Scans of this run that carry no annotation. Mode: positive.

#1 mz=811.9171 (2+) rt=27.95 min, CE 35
666.974[99]|680.317[319]|681.021[312]|723.622[145]|736.654[336]|737.473[999]|789.117[221]|794.433[66]|1165.448[129]|1166.484[150]

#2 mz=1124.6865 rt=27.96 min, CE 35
864.560[22]|994.677[25]|995.618[76]|1038.557[52]|1065.673[357]|1066.607[999]|1067.549[35]|1096.674[35]|1105.949[86]|1106.672[235]

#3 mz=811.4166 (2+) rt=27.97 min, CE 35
666.257[105]|679.999[152]|680.649[330]|722.777[103]|736.969[999]|788.295[108]|793.635[93]|1164.511[68]|1165.552[134]|1222.493[78]

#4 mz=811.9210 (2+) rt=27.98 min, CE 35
666.210[100]|667.103[90]|680.235[210]|680.955[497]|723.310[125]|737.144[999]|738.033[217]|788.990[244]|1165.560[114]|1166.538[151]

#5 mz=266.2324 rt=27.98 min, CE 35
149.035[83]|165.988[160]|173.969[84]|195.067[51]|201.950[625]|222.170[155]|237.970[999]|238.977[48]|248.264[74]|258.277[535]

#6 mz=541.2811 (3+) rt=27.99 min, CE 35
491.384[144]|497.882[41]|509.732[92]|525.626[72]|680.039[51]|736.521[999]

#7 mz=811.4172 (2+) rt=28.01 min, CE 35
666.539[113]|680.266[463]|680.959[190]|722.823[153]|736.771[999]|737.444[338]|788.555[266]|793.620[97]|1164.458[85]|1165.493[177]

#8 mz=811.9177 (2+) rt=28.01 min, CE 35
666.567[172]|680.694[612]|681.432[170]|723.590[153]|736.685[345]|737.354[999]|738.004[186]|789.030[321]|1165.531[133]|1166.555[143]

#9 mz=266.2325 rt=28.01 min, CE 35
166.201[92]|167.129[64]|174.123[35]|195.148[53]|202.078[468]|222.132[132]|223.157[48]|237.915[999]|249.110[48]|258.029[784]

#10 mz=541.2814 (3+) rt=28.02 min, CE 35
491.320[118]|497.682[25]|509.673[92]|525.493[51]|680.056[52]|736.592[999]

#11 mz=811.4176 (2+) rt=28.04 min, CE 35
666.277[166]|680.257[531]|681.083[162]|722.862[135]|736.778[999]|737.471[379]|788.564[253]|794.114[102]|1165.498[226]|1222.509[99]

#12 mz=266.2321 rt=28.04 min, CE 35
149.092[52]|165.990[137]|167.154[49]|174.132[44]|201.994[406]|222.111[150]|237.984[794]|248.083[60]|249.093[228]|257.816[999]

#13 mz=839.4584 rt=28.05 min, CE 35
694.235[370]|695.123[598]|708.202[618]|709.123[335]|764.884[653]|807.246[274]|810.595[343]|813.343[426]|814.552[312]|821.322[999]

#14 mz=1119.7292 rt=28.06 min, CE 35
487.398[637]|805.402[999]|840.612[191]|942.825[400]|1033.152[280]|1092.834[161]|1101.441[255]

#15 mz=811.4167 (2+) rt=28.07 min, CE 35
666.374[142]|680.364[500]|722.938[155]|736.420[190]|737.029[999]|788.258[169]|789.089[83]|793.620[90]|1164.523[81]|1165.499[148]

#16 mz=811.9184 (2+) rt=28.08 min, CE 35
666.342[75]|667.043[94]|680.164[196]|680.932[396]|723.268[160]|736.703[233]|737.435[999]|789.018[233]|1165.513[92]|1166.505[114]

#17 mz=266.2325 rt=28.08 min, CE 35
149.012[68]|166.142[149]|167.034[62]|173.963[64]|201.995[607]|203.132[52]|222.143[183]|223.062[60]|238.001[999]|257.855[739]

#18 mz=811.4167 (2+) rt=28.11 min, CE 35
666.640[95]|680.278[344]|680.878[106]|722.813[97]|736.942[999]|788.432[179]|793.622[73]|1164.519[65]|1165.529[116]|1222.512[57]

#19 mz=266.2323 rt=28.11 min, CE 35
149.022[99]|166.039[123]|167.044[65]|174.031[47]|201.980[446]|222.139[94]|238.021[999]|238.962[49]|249.083[54]|257.907[536]

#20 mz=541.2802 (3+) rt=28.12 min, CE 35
482.067[26]|491.325[132]|497.815[40]|509.763[106]|525.715[52]|582.759[27]|680.092[51]|736.525[999]|737.388[34]

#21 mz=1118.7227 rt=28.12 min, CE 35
398.455[999]|407.651[879]|417.204[884]|483.215[270]|486.262[985]|611.680[189]|865.497[676]|942.235[322]

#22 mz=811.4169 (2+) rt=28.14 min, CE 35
666.173[150]|680.248[562]|680.967[178]|722.815[178]|736.780[999]|737.573[409]|788.353[195]|1066.507[106]|1165.462[208]|1222.504[106]

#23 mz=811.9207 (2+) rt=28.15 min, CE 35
666.743[143]|680.219[206]|680.940[432]|723.536[102]|736.675[294]|737.569[999]|788.816[180]|794.100[108]|1165.467[90]|1166.516[159]

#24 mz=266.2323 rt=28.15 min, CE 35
149.083[82]|166.186[97]|167.143[51]|202.079[366]|203.082[51]|222.189[141]|223.137[58]|237.963[999]|239.031[43]|249.014[166]

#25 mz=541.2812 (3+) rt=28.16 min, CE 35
491.361[134]|497.855[33]|509.689[86]|525.566[66]|582.710[23]|680.042[42]|736.516[999]|737.454[24]

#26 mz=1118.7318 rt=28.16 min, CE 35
681.330[501]|696.542[407]|741.551[271]|939.815[999]|942.017[276]|1020.476[770]|1090.199[494]|1100.698[435]

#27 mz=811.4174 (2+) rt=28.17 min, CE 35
666.424[185]|680.274[548]|680.997[181]|722.926[140]|736.730[999]|737.446[474]|788.535[268]|1164.492[109]|1165.522[213]|1222.533[105]

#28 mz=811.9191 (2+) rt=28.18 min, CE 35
667.039[181]|680.182[322]|680.970[519]|723.333[239]|736.877[678]|737.673[999]|788.823[210]|794.180[137]|1165.552[137]|1166.530[181]

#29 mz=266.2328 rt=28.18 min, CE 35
149.117[82]|166.022[125]|166.976[94]|174.042[104]|195.152[104]|202.060[586]|222.217[122]|223.085[71]|237.909[999]|257.901[668]

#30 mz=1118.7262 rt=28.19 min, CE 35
533.601[999]|692.516[278]|908.487[433]|955.987[334]|967.919[231]|1020.392[590]|1076.726[351]

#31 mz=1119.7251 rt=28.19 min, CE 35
521.312[173]|765.210[106]|776.809[140]|777.437[231]|795.450[879]|954.133[132]|957.401[999]|985.879[112]|1064.819[120]|1101.235[102]

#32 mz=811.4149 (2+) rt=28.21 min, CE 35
666.302[95]|680.257[522]|680.987[156]|722.889[179]|736.774[999]|737.461[397]|788.567[281]|1066.495[99]|1165.515[199]|1222.608[96]

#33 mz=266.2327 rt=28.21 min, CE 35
149.054[70]|165.934[89]|167.095[78]|174.035[122]|195.000[65]|202.057[571]|222.155[253]|223.130[82]|238.050[999]|257.923[743]

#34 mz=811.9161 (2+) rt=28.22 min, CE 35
666.925[102]|680.084[206]|680.932[401]|723.179[122]|736.680[260]|737.425[999]|788.868[171]|794.572[107]|1165.552[100]|1166.490[150]

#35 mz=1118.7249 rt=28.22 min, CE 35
483.228[109]|680.861[98]|1032.145[999]|1035.847[198]|1091.608[181]|1092.863[888]|1100.641[142]

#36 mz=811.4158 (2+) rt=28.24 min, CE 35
666.246[161]|680.233[479]|681.014[175]|722.864[125]|736.778[999]|737.470[379]|788.507[270]|1066.457[101]|1165.494[207]|1222.526[97]

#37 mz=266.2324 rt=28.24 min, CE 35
149.156[74]|166.110[119]|167.096[94]|173.996[80]|202.040[512]|222.101[192]|222.914[82]|237.997[999]|249.228[606]|258.311[317]

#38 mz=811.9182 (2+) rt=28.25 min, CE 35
667.061[140]|680.664[512]|681.453[117]|723.468[103]|736.806[473]|737.540[999]|788.962[252]|1165.717[141]|1166.591[137]|1223.493[95]

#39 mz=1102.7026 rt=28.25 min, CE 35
485.338[184]|486.280[230]|647.237[278]|648.369[359]|665.267[606]|666.370[999]|892.431[155]|893.493[155]|1044.346[294]|1084.562[565]

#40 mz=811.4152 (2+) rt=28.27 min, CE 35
666.247[130]|679.924[154]|680.576[517]|722.953[183]|736.773[999]|737.468[298]|788.544[219]|793.554[110]|1164.667[85]|1165.554[163]

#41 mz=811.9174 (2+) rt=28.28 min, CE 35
666.807[100]|680.132[226]|680.914[448]|723.546[107]|736.688[336]|737.511[999]|788.995[247]|794.203[119]|1165.615[105]|1166.507[135]

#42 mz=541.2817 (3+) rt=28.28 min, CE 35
491.408[134]|497.922[39]|509.636[83]|525.679[54]|582.841[26]|679.794[22]|736.488[999]|737.419[35]

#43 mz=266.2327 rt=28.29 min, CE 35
166.102[75]|167.074[81]|174.204[67]|195.176[61]|202.046[402]|203.016[57]|222.172[177]|238.048[999]|249.176[215]|257.875[835]

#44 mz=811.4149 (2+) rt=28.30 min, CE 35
666.342[178]|680.205[472]|680.974[174]|722.808[109]|736.703[999]|737.399[419]|788.513[291]|794.033[86]|1066.401[89]|1165.496[205]

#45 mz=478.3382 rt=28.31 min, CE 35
206.159[26]|224.103[74]|280.350[46]|298.277[64]|316.297[999]|358.366[57]|424.327[24]|442.327[61]|460.306[99]

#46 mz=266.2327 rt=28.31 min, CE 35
166.043[96]|167.156[85]|174.116[77]|195.183[56]|202.103[620]|222.191[185]|223.104[116]|237.988[999]|249.080[110]|257.914[670]

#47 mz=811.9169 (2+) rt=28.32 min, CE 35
666.611[190]|680.240[270]|680.987[410]|723.324[112]|736.706[343]|737.443[999]|788.916[253]|1067.506[78]|1165.551[102]|1166.531[139]

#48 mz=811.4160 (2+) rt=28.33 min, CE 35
666.303[140]|680.205[476]|681.020[160]|722.826[151]|736.769[999]|737.480[282]|788.558[240]|793.575[98]|1165.549[158]|1222.527[100]

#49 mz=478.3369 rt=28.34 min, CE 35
206.192[36]|224.108[82]|280.291[47]|298.351[77]|316.269[999]|340.392[25]|358.332[59]|424.387[28]|442.403[53]|460.259[125]

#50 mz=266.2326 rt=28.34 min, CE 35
149.053[35]|166.049[133]|167.058[67]|173.896[35]|202.049[509]|222.194[195]|223.213[51]|238.001[999]|249.095[360]|257.897[727]

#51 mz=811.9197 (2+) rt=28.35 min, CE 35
680.185[236]|680.941[569]|723.393[177]|736.697[378]|737.308[999]|738.011[338]|788.998[288]|794.124[164]|1165.633[173]|1166.582[140]

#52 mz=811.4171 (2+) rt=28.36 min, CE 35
666.219[100]|679.963[173]|680.587[329]|722.946[121]|736.958[999]|788.487[158]|793.681[74]|1066.365[55]|1164.632[68]|1165.594[122]

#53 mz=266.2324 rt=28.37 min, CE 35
148.961[43]|166.104[113]|167.098[89]|174.038[74]|202.090[685]|222.042[200]|223.083[44]|237.981[999]|249.042[374]|258.283[235]

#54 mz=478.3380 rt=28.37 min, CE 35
206.209[28]|224.176[75]|298.345[93]|316.239[999]|340.227[20]|358.377[49]|424.284[23]|442.357[55]|460.273[93]

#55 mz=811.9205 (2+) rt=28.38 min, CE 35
666.729[136]|680.577[683]|681.325[163]|723.342[203]|736.655[433]|737.343[999]|737.996[195]|789.023[350]|1165.562[121]|1166.581[167]

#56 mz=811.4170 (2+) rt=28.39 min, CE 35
666.204[117]|680.213[387]|680.966[122]|723.000[142]|736.972[999]|788.332[142]|788.978[72]|1164.545[63]|1165.512[165]|1222.531[68]

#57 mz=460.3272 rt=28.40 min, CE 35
262.311[468]|264.316[49]|280.289[443]|298.169[84]|424.332[38]|442.276[999]

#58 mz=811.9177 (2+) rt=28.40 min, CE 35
666.915[104]|680.165[260]|680.953[493]|723.199[220]|736.819[502]|737.515[999]|789.040[277]|794.059[160]|1165.630[122]|1166.546[165]

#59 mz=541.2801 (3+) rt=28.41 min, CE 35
491.363[118]|497.938[37]|509.772[81]|525.676[55]|679.749[26]|680.413[23]|736.527[999]|737.439[31]

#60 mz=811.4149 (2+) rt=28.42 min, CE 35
666.485[114]|680.253[521]|680.970[149]|722.898[91]|736.763[999]|737.465[299]|788.519[215]|793.645[86]|1165.562[186]|1222.492[89]

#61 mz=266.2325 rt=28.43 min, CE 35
149.196[77]|166.049[102]|167.160[66]|174.023[45]|202.031[497]|203.006[47]|222.156[197]|223.204[58]|237.935[999]|249.259[139]

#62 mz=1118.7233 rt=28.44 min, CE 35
486.379[593]|747.102[710]|777.547[411]|827.270[495]|1074.993[994]|1099.775[999]

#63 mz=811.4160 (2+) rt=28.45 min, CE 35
666.259[140]|680.243[549]|680.960[217]|722.774[154]|736.778[999]|737.448[392]|788.529[245]|793.690[113]|1164.490[102]|1165.574[258]

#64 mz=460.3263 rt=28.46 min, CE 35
262.236[543]|264.274[43]|280.306[449]|298.268[85]|424.326[45]|442.207[999]

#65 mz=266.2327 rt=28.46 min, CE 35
149.125[43]|166.189[49]|167.123[66]|195.077[36]|202.108[519]|222.112[186]|223.049[60]|237.941[999]|249.136[101]|257.968[445]

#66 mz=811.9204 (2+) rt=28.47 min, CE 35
666.568[169]|680.238[297]|680.992[503]|723.243[167]|736.720[424]|737.466[999]|788.851[225]|794.518[85]|1165.486[126]|1166.453[157]

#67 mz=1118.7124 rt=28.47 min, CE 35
612.254[435]|956.119[999]|1040.071[511]

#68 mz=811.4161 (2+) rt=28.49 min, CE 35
666.190[100]|679.918[116]|680.551[371]|722.959[135]|736.943[999]|737.877[63]|788.335[132]|793.713[75]|1165.529[175]|1222.461[71]

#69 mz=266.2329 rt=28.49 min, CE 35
149.169[60]|166.078[98]|167.076[74]|174.175[67]|202.096[434]|221.990[137]|223.014[67]|237.973[999]|248.040[55]|258.289[318]

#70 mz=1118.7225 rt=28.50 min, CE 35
682.180[338]|794.490[153]|956.614[823]|1009.305[999]|1027.984[327]|1045.093[802]|1100.583[819]

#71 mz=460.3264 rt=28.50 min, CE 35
280.293[395]|298.213[91]|424.423[36]|442.311[999]

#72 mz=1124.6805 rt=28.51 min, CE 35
994.572[24]|995.581[91]|1038.693[39]|1065.768[345]|1066.625[999]|1067.603[39]|1096.630[41]|1106.049[114]|1106.698[178]

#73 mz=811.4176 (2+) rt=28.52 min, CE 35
666.201[128]|680.235[514]|680.960[171]|722.979[128]|736.776[999]|737.574[381]|788.525[249]|793.990[99]|1164.526[96]|1165.550[180]

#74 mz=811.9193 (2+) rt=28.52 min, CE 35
666.922[86]|679.879[90]|680.650[487]|681.406[129]|723.226[152]|736.747[477]|737.456[999]|789.039[246]|1165.477[106]|1166.460[142]

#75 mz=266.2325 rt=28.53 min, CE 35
149.124[58]|166.023[83]|167.056[58]|173.996[55]|202.015[465]|222.109[133]|222.946[75]|238.034[999]|249.152[72]|257.870[757]

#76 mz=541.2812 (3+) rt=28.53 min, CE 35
491.299[99]|498.006[31]|509.662[82]|525.692[63]|582.770[27]|680.052[53]|736.513[999]|737.448[24]

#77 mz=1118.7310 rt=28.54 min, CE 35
760.975[729]|911.442[461]|942.405[977]|956.205[436]|986.937[305]|1004.658[280]|1056.222[936]|1082.374[999]

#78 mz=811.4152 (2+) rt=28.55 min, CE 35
666.547[119]|680.492[549]|722.964[162]|736.794[999]|737.571[305]|788.578[231]|793.684[97]|1164.524[81]|1165.529[180]|1222.421[84]

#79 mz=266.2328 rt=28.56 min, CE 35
149.108[46]|166.048[149]|167.160[142]|173.994[74]|202.063[560]|203.150[34]|222.080[125]|223.023[45]|238.007[999]|257.916[794]

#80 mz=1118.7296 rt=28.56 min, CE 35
609.103[364]|610.465[473]|690.070[249]|995.519[999]|1005.037[448]|1060.374[469]|1071.526[181]

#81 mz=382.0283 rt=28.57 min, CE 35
313.863[999]

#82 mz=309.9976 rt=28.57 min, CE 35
177.058[55]|202.089[102]|204.044[193]|209.135[52]|243.992[282]|245.087[52]|246.039[588]|247.138[64]|267.931[403]|282.045[999]

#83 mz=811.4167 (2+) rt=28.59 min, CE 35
666.484[107]|679.752[108]|680.478[499]|722.959[186]|736.789[999]|737.504[312]|788.477[220]|794.044[93]|1164.569[124]|1165.495[192]

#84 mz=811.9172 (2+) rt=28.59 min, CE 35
666.561[141]|680.630[597]|681.522[118]|723.382[138]|736.715[299]|737.440[999]|788.984[255]|794.510[73]|1165.606[135]|1166.562[170]

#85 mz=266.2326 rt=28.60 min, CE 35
149.060[56]|166.021[117]|167.067[54]|174.113[59]|202.032[602]|222.169[130]|237.974[999]|248.284[80]|249.203[52]|257.895[811]

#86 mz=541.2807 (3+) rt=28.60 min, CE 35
482.133[20]|491.317[124]|497.773[33]|509.733[97]|525.676[54]|582.766[21]|626.333[20]|680.089[55]|736.513[999]|737.404[27]

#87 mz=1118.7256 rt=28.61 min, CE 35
680.470[166]|795.192[93]|798.255[160]|835.377[222]|869.689[172]|944.234[115]|955.320[94]|995.498[999]|1100.207[85]

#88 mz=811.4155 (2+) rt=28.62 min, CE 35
666.601[129]|680.440[593]|722.900[140]|736.776[999]|737.413[322]|788.532[259]|793.868[130]|1164.517[84]|1165.521[201]|1222.439[84]

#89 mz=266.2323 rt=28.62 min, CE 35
166.213[106]|167.202[80]|173.985[59]|201.989[501]|222.200[153]|223.157[107]|237.999[999]|248.164[73]|251.042[46]|258.285[218]

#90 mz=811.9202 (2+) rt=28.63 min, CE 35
667.071[65]|680.165[190]|680.925[353]|723.450[82]|737.184[999]|738.025[218]|789.021[159]|1165.533[86]|1166.478[114]|1223.519[64]

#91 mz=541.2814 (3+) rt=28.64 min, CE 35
491.370[155]|497.930[35]|509.686[82]|525.729[57]|582.648[27]|680.006[41]|736.513[999]|737.378[25]

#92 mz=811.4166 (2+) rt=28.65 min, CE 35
666.220[149]|680.213[555]|680.990[165]|722.868[168]|736.730[999]|737.350[328]|788.367[169]|788.979[78]|1165.507[215]|1222.600[81]

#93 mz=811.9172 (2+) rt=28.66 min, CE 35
667.059[119]|680.333[247]|681.054[345]|723.519[108]|737.180[999]|737.957[218]|789.014[190]|794.523[91]|1165.514[101]|1166.471[152]

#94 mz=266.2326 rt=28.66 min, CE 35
166.063[97]|167.095[76]|174.012[89]|195.128[37]|202.048[698]|222.092[166]|223.073[35]|237.936[999]|249.031[153]|258.255[397]

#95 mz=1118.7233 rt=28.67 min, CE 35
502.570[192]|527.614[615]|632.488[781]|690.010[254]|766.428[999]|834.724[310]|907.650[698]|990.658[283]|1047.217[201]|1100.662[336]

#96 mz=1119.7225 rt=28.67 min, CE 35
456.161[147]|568.966[329]|623.491[419]|667.608[535]|902.197[206]|939.603[275]|1091.886[164]|1101.618[999]

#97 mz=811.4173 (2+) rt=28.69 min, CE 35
666.268[137]|680.287[528]|681.055[106]|722.872[148]|736.772[999]|737.467[384]|788.351[155]|789.004[94]|793.783[144]|1165.461[204]

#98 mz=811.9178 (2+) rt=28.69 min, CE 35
666.681[134]|680.301[296]|680.997[393]|723.546[161]|736.825[451]|737.503[999]|788.952[289]|794.078[94]|1165.524[147]|1166.528[161]

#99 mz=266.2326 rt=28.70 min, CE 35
138.000[74]|166.013[145]|166.978[67]|174.006[88]|202.056[430]|222.231[169]|223.216[51]|237.987[999]|248.236[46]|257.917[717]

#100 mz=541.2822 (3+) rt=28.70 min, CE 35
491.363[125]|497.805[36]|509.716[101]|525.654[49]|582.807[40]|680.023[55]|736.487[999]

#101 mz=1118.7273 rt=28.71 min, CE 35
571.460[945]|682.409[999]|908.148[964]|956.491[647]

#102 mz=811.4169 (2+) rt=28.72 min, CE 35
666.242[112]|679.846[99]|680.474[418]|722.968[142]|736.964[999]|788.291[80]|789.013[106]|793.724[93]|1164.568[71]|1165.446[131]

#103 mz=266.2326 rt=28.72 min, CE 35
118.872[41]|166.105[120]|167.182[66]|174.119[57]|202.067[455]|222.204[144]|223.145[50]|237.931[999]|249.180[106]|257.876[980]

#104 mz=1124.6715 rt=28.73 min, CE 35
864.627[28]|994.558[28]|995.714[66]|1038.640[40]|1065.573[369]|1066.598[999]|1067.531[30]|1096.620[39]|1105.712[107]|1106.645[244]

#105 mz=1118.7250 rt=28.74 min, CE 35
1061.636[999]

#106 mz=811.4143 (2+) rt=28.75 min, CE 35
666.560[136]|680.256[479]|681.031[120]|722.977[149]|736.769[999]|737.443[301]|788.470[253]|793.445[105]|1164.514[97]|1165.531[179]

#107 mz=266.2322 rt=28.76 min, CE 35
166.025[100]|167.198[69]|174.066[97]|202.040[504]|222.110[219]|222.896[51]|225.020[51]|237.960[999]|249.113[84]|258.299[265]

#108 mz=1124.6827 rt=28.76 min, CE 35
995.546[51]|1038.627[26]|1066.497[999]|1067.616[34]|1096.665[31]|1106.578[256]

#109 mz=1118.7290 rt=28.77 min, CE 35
550.315[483]|579.346[625]|615.331[166]|665.605[999]|795.302[362]|925.632[323]|956.795[311]|981.275[533]|1005.376[283]|1020.536[410]

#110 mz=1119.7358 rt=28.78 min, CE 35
667.437[125]|795.570[366]|905.823[420]|907.566[739]|1055.717[332]|1064.593[999]|1092.278[317]

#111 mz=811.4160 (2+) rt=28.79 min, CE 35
666.219[136]|680.253[563]|680.978[155]|722.805[144]|736.816[999]|737.566[257]|788.514[285]|793.597[119]|1164.467[81]|1165.535[173]

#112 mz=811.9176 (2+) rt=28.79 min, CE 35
666.992[94]|680.293[269]|681.010[347]|723.568[136]|736.665[294]|737.455[999]|788.886[213]|794.247[139]|1165.539[123]|1166.504[119]

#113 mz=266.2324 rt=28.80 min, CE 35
166.065[181]|167.136[93]|173.963[63]|201.991[654]|202.869[54]|222.166[277]|238.049[999]|248.314[95]|249.006[602]|258.315[283]

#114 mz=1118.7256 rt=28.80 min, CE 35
624.868[999]|751.318[289]|777.408[235]|840.478[928]|881.204[342]|944.377[341]|974.184[350]|1033.401[177]|1099.982[375]

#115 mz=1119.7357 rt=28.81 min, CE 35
501.366[287]|930.417[229]|1043.601[999]|1101.319[224]

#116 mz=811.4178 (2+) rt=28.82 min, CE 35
666.284[111]|680.192[379]|681.011[111]|722.755[94]|736.960[999]|788.273[143]|789.038[85]|1066.490[76]|1165.457[173]|1222.638[76]

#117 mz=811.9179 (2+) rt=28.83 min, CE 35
666.723[125]|680.573[556]|681.450[125]|723.156[188]|736.719[414]|737.487[999]|788.819[172]|789.553[115]|1165.572[126]|1166.540[147]

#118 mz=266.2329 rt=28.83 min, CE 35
138.162[55]|166.005[80]|167.108[77]|173.957[108]|202.080[657]|222.266[113]|223.157[60]|238.064[999]|239.012[49]|249.124[93]

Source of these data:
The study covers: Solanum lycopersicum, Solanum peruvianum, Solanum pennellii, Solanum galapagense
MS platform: LTQ-FT (Thermo Fisher Scientific)
Sample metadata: organism: Solanum peruvianum; tissue: fruit; cultivar: LA0372
Dataset: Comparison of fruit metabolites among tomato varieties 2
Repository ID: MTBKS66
